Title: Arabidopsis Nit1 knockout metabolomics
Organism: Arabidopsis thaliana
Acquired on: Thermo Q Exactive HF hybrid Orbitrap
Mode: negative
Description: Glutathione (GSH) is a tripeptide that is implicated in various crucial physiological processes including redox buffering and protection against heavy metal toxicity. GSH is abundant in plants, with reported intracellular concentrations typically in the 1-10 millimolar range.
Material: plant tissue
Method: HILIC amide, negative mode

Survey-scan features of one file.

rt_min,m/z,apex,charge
2.17,431.1920,6.5e5,-
2.17,340.0895,3.7e5,-
2.17,112.0456,3.2e5,-
2.17,61.3952,8.1e5,-
2.19,126.0185,5.5e5,-
2.20,320.0777,3.7e5,-
2.21,159.8859,2.2e6,-
2.21,383.0734,2.1e6,1
2.21,248.8935,1.8e6,-
2.21,161.8837,1.3e6,-
2.21,250.8918,9.9e5,-
2.21,155.8732,4.4e5,-
2.21,182.8924,3.3e5,-
2.22,188.9033,2.0e6,-
2.22,89.0231,3.4e5,-
2.23,61.3958,8.3e5,-
2.23,163.8812,3.6e5,-
2.23,128.0342,2.0e6,-
2.23,175.0240,7.9e5,-
2.23,99.0075,7.7e5,-
2.23,444.0786,4.8e5,-
2.23,359.0782,4.5e5,-
2.23,191.0191,2.8e5,-
2.26,162.9129,5.1e5,-
2.26,238.0396,4.9e5,-
2.26,264.0190,3.5e5,-
2.27,461.0878,9.4e5,-
2.27,420.1514,9.2e5,-
2.27,62.3975,8.1e5,-
2.27,61.5802,7.3e5,-
2.27,403.0852,6.9e5,-
2.27,640.1527,6.2e5,-
2.27,250.0578,3.3e5,-
2.28,84.0078,2.7e6,-
2.29,62.5849,9.7e5,-
2.29,61.3977,9.6e5,-
2.29,446.1669,5.9e5,-
2.31,200.0195,1.2e6,-
2.31,265.9122,1.0e6,-
2.31,175.0433,7.8e5,-
2.31,61.5808,6.7e5,-
2.31,156.0293,4.9e5,-
2.31,283.0243,3.5e5,-
2.32,388.0744,2.1e6,-
2.32,396.1050,1.9e6,-
2.32,448.1099,1.6e6,-
2.32,282.9023,5.4e5,-
2.32,103.9190,3.7e5,-
2.32,174.0356,2.2e5,-
2.34,431.0767,1.1e6,-
2.36,415.0817,2.9e6,1
2.36,349.0865,7.8e5,-
2.36,414.0892,4.3e5,-
2.36,424.1367,4.2e5,-
2.39,413.0857,3.1e6,-
2.39,128.0342,2.3e6,-
2.39,445.0928,8.0e5,-
2.39,116.9273,7.7e5,-
2.39,182.0451,7.3e5,-
2.39,293.1668,5.6e5,-
2.39,61.4002,9.0e5,-
2.40,406.0990,8.1e5,-
2.40,414.0774,6.1e5,-
2.41,61.7253,6.7e5,-
2.44,100.9324,5.0e5,-
2.45,480.1366,1.9e6,-
2.45,115.9195,5.1e5,-
2.46,62.3834,4.1e5,-
2.48,61.4004,8.0e5,-
2.48,432.1879,5.4e5,-
2.49,61.7258,7.3e5,-
2.49,62.2500,6.0e5,-
2.49,444.0787,2.7e5,-
2.51,286.8968,4.8e5,-
2.51,247.8921,4.0e5,-
2.52,241.8916,2.3e5,-
2.53,461.0874,1.8e6,-
2.53,346.0780,4.3e5,-
2.54,353.1607,5.6e5,-
2.56,110.9746,4.6e5,-
2.56,265.9121,9.9e5,-
2.56,382.0891,4.9e5,-
2.57,431.0767,1.9e6,-
2.59,61.3949,1.7e6,-
2.59,62.5875,1.7e6,-
2.59,240.9018,9.7e5,-
2.59,283.0243,6.4e5,-
2.60,269.9066,1.3e6,-
2.62,61.3957,1.6e6,-
2.62,62.5864,1.4e6,-
2.62,432.0799,2.7e5,-
2.63,263.0158,2.9e6,-
2.63,195.0517,1.2e6,-
2.63,387.0869,9.9e5,-
2.63,173.0084,7.0e5,-
2.63,420.1511,4.8e5,-
2.63,309.0400,2.2e5,-
2.64,129.0181,2.0e5,-
2.66,164.9371,3.5e5,-
2.68,62.3980,1.2e6,-
2.68,61.5800,1.2e6,-
2.68,61.3968,1.1e6,-
2.68,446.1667,9.4e5,-
2.69,282.9021,7.2e5,-
2.70,241.9108,1.4e6,-
2.71,448.1099,9.5e5,-
2.72,62.5872,1.9e6,-
2.72,448.1825,8.5e5,-
2.75,62.5875,2.0e6,-
2.76,286.8967,4.7e5,-
2.76,62.3989,4.2e5,-
2.77,265.9120,1.5e6,-
2.77,269.9066,1.5e6,-
2.77,213.9162,9.4e5,-
2.77,116.9273,8.5e5,-
2.77,162.9128,7.2e5,-
2.78,335.0733,2.9e5,-
2.78,164.9372,2.4e5,-
2.81,324.0573,8.9e5,-
2.83,247.8923,3.2e5,-
2.85,303.8865,9.1e5,-
2.87,103.9190,7.8e5,-
2.87,442.0924,7.6e5,-
2.87,149.9121,3.5e5,-
2.87,415.0817,3.5e5,-
2.87,164.9371,2.8e5,-
2.88,413.0854,6.8e5,-
2.89,236.0046,2.8e5,-
2.90,345.0465,1.2e6,-
2.90,408.0422,7.1e5,-
2.91,385.1142,2.1e6,-
2.91,175.0240,1.8e6,-
2.91,357.1557,1.7e6,-
2.91,112.0273,1.1e6,-
2.91,197.9057,6.0e5,-
2.91,583.1866,3.0e5,-
2.91,182.0451,2.8e5,-
2.92,164.9371,2.9e5,-
2.93,62.5871,1.9e6,-
2.96,103.9190,9.8e5,-
2.96,112.0296,4.1e5,-
2.96,63.9920,3.2e5,-
2.98,91.0024,5.4e5,-
2.98,100.9323,2.0e5,-
3.00,582.1833,1.4e6,-
3.02,61.4203,3.3e5,-
3.02,62.5614,3.0e5,-
3.03,173.0084,3.3e5,-
3.04,282.9022,9.7e5,-
3.04,116.9273,6.8e5,-
3.05,62.5877,1.9e6,-
3.06,450.1876,6.9e5,-
3.07,62.5872,2.0e6,-
3.08,403.0852,2.9e6,-
3.08,449.1859,2.6e6,-
3.08,265.9121,9.3e5,-
3.08,286.8968,3.2e5,-
3.09,237.1399,3.4e6,-
3.09,100.9323,6.0e5,-
3.10,560.2749,1.8e6,-
3.11,61.3948,2.1e6,-
3.11,62.5876,2.0e6,-
3.11,62.3875,5.5e5,-
3.12,269.9065,2.0e6,-
3.12,103.9190,1.4e6,-
3.14,62.5871,2.1e6,-
3.14,61.5902,5.0e5,-
3.14,162.9128,3.1e5,-
3.15,193.9100,3.6e5,-
3.15,115.9195,3.3e5,-
3.15,240.0359,3.2e6,-
3.17,62.5614,3.3e5,-
3.18,173.0084,2.4e5,-
3.18,62.5873,2.2e6,-
3.19,175.0240,1.2e6,-
3.20,157.0132,2.3e5,-
3.23,247.8923,3.7e5,-
3.24,200.0195,8.1e5,-
3.24,286.8969,3.0e5,-
3.24,61.3954,2.1e6,-
3.24,103.9190,1.5e6,-
3.24,254.0153,1.1e6,-
3.29,211.0244,2.8e6,-
3.29,212.0044,9.9e5,-
3.29,116.9273,6.1e5,-
3.29,91.0024,2.8e5,-
3.32,218.1030,1.9e6,-
3.32,115.0024,3.8e5,-
3.32,62.3876,3.5e5,-
3.32,334.0108,3.4e5,-
3.33,263.0158,1.3e6,-
3.33,236.0046,3.1e5,-
3.36,241.9107,3.5e6,-
3.36,175.0240,2.9e6,-
3.36,345.0463,2.0e6,-
3.36,239.9035,1.7e6,-
3.36,408.0422,1.4e6,-
3.36,265.9121,1.0e6,-
3.36,385.1144,8.7e5,-
3.36,188.9033,8.3e5,-
